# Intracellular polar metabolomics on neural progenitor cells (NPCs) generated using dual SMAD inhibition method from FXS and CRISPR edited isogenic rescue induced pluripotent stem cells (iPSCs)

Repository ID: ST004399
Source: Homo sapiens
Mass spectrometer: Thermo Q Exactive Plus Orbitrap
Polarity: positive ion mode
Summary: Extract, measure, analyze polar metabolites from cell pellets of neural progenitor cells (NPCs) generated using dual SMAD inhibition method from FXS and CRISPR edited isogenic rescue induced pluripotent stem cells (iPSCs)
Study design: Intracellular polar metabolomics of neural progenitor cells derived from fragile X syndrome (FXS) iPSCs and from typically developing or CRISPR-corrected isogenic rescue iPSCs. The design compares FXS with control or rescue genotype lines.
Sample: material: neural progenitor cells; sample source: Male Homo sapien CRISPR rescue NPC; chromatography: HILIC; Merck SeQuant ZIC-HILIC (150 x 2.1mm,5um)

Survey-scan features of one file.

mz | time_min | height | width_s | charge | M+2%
123.080 | 14.98 | 3.1e4 | 14 | - | -
129.139 | 14.98 | 2.9e4 | 10 | - | -
150.091 | 15.00 | 5.9e4 | 99 | - | -
268.092 | 15.00 | 3.8e4 | 12 | - | -
119.086 | 15.03 | 1.2e5 | 310 | - | -
149.060 | 15.03 | 4.4e4 | 28 | - | -
132.150 | 15.03 | 3.7e4 | 12 | - | -
216.087 | 15.03 | 3.2e4 | 10 | - | -
617.822 | 15.05 | 9.6e4 | 22 | - | -
163.144 | 15.05 | 3.6e4 | 33 | - | -
621.568 | 15.08 | 9.1e4 | 23 | - | -
97.085 | 15.08 | 3.5e4 | 30 | - | -
182.118 | 15.08 | 3.1e4 | 14 | - | -
105.122 | 15.08 | 3.1e4 | 17 | - | -
828.588 | 15.10 | 6.9e4 | 19 | - | -
123.060 | 15.10 | 5.4e4 | 91 | - | -
212.105 | 15.10 | 4.9e4 | 43 | - | -
166.064 | 15.10 | 4.1e4 | 83 | - | -
192.113 | 15.10 | 3.7e4 | 10 | - | -
168.102 | 15.15 | 4.8e4 | 87 | - | -
248.078 | 15.15 | 3.8e4 | 14 | - | -
75.058 | 15.17 | 4.9e4 | 46 | - | -
120.066 | 15.17 | 4.1e4 | 55 | - | -
170.117 | 15.17 | 3.6e4 | 13 | - | -
130.123 | 15.17 | 3.2e4 | 14 | - | -
122.078 | 15.17 | 3.2e4 | 16 | - | -
121.076 | 15.20 | 4.1e4 | 36 | - | -
178.035 | 15.20 | 3.6e4 | 33 | - | -
142.142 | 15.24 | 3.4e4 | 19 | - | -
115.050 | 15.24 | 3.3e4 | 22 | - | -
122.097 | 15.27 | 4.2e4 | 117 | - | -
188.139 | 15.27 | 3.5e4 | 14 | - | -
147.084 | 15.27 | 3.3e4 | 13 | - | -
828.755 | 15.29 | 7.4e4 | 14 | - | -
154.097 | 15.29 | 4.6e4 | 113 | - | -
210.133 | 15.29 | 3.7e4 | 13 | - | -
365.206 | 15.29 | 3.6e4 | 13 | - | -
190.097 | 15.29 | 3.5e4 | 9 | - | -
509.006 | 15.29 | 3.1e4 | 13 | - | -
529.972 | 15.32 | 4.0e4 | 13 | - | -
292.186 | 15.32 | 3.5e4 | 10 | - | -
196.107 | 15.32 | 3.4e4 | 19 | - | -
140.997 | 15.34 | 4.2e4 | 30 | - | -
123.079 | 15.34 | 3.5e4 | 23 | - | -
122.086 | 15.36 | 4.6e4 | 26 | - | -
81.070 | 15.36 | 3.5e4 | 23 | - | -
173.201 | 15.36 | 3.0e4 | 14 | - | -
91.054 | 15.39 | 8.2e4 | 9 | - | -
621.568 | 15.41 | 6.4e4 | 17 | - | -
212.105 | 15.41 | 4.6e4 | 25 | - | -
398.264 | 15.41 | 3.5e4 | 12 | - | -
133.134 | 15.41 | 3.1e4 | 20 | - | -
164.107 | 15.41 | 3.1e4 | 10 | - | -
706.367 | 15.44 | 5.9e4 | 7 | - | -
185.165 | 15.44 | 4.8e4 | 52 | - | -
216.087 | 15.44 | 4.0e4 | 12 | - | -
161.071 | 15.44 | 3.8e4 | 32 | - | -
85.029 | 15.44 | 3.7e4 | 17 | - | -
148.087 | 15.44 | 3.6e4 | 23 | - | -
103.123 | 15.44 | 3.3e4 | 26 | - | -
129.139 | 15.44 | 3.0e4 | 22 | - | -
268.119 | 15.46 | 5.2e4 | 22 | - | -
178.072 | 15.46 | 5.1e4 | 32 | - | -
75.094 | 15.46 | 4.8e4 | 72 | - | -
136.067 | 15.46 | 4.2e4 | 17 | - | -
172.169 | 15.46 | 3.8e4 | 46 | - | -
331.944 | 15.46 | 3.6e4 | 12 | - | -
180.044 | 15.46 | 3.5e4 | 7 | - | -
259.956 | 15.46 | 3.5e4 | 13 | - | -
621.192 | 15.49 | 8.3e4 | 26 | - | -
91.054 | 15.49 | 7.5e4 | 10 | - | -
170.117 | 15.49 | 4.1e4 | 32 | - | -
152.082 | 15.49 | 3.6e4 | 13 | - | -
340.267 | 15.49 | 3.5e4 | 12 | - | -
709.647 | 15.51 | 1.0e5 | 14 | - | -
222.112 | 15.51 | 6.0e4 | 128 | - | -
312.213 | 15.51 | 3.3e4 | 12 | - | -
201.972 | 15.51 | 3.0e4 | 16 | - | -
198.076 | 15.51 | 2.6e4 | 13 | - | -
122.077 | 15.53 | 5.2e4 | 201 | - | -
454.869 | 15.53 | 5.2e4 | 51 | - | -
113.103 | 15.53 | 2.7e4 | 14 | - | -
394.884 | 15.58 | 4.5e4 | 36 | - | -
184.097 | 15.58 | 4.5e4 | 43 | - | -
147.055 | 15.58 | 4.1e4 | 13 | - | -
87.045 | 15.58 | 4.0e4 | 20 | - | -
188.139 | 15.58 | 3.1e4 | 6 | - | -
300.891 | 15.61 | 3.8e4 | 14 | - | -
174.149 | 15.61 | 3.4e4 | 9 | - | -
125.060 | 15.61 | 3.3e4 | 12 | - | -
621.443 | 15.63 | 7.7e4 | 59 | - | -
137.107 | 15.63 | 4.9e4 | 71 | - | -
268.118 | 15.63 | 4.5e4 | 7 | - | -
150.055 | 15.63 | 3.4e4 | 16 | - | -
107.070 | 15.63 | 3.2e4 | 14 | - | -
705.938 | 15.68 | 5.1e4 | 19 | - | -
97.084 | 15.68 | 4.0e4 | 48 | - | -
166.064 | 15.68 | 3.8e4 | 26 | - | -
122.078 | 15.70 | 4.3e4 | 20 | - | -
192.102 | 15.70 | 3.4e4 | 12 | - | -
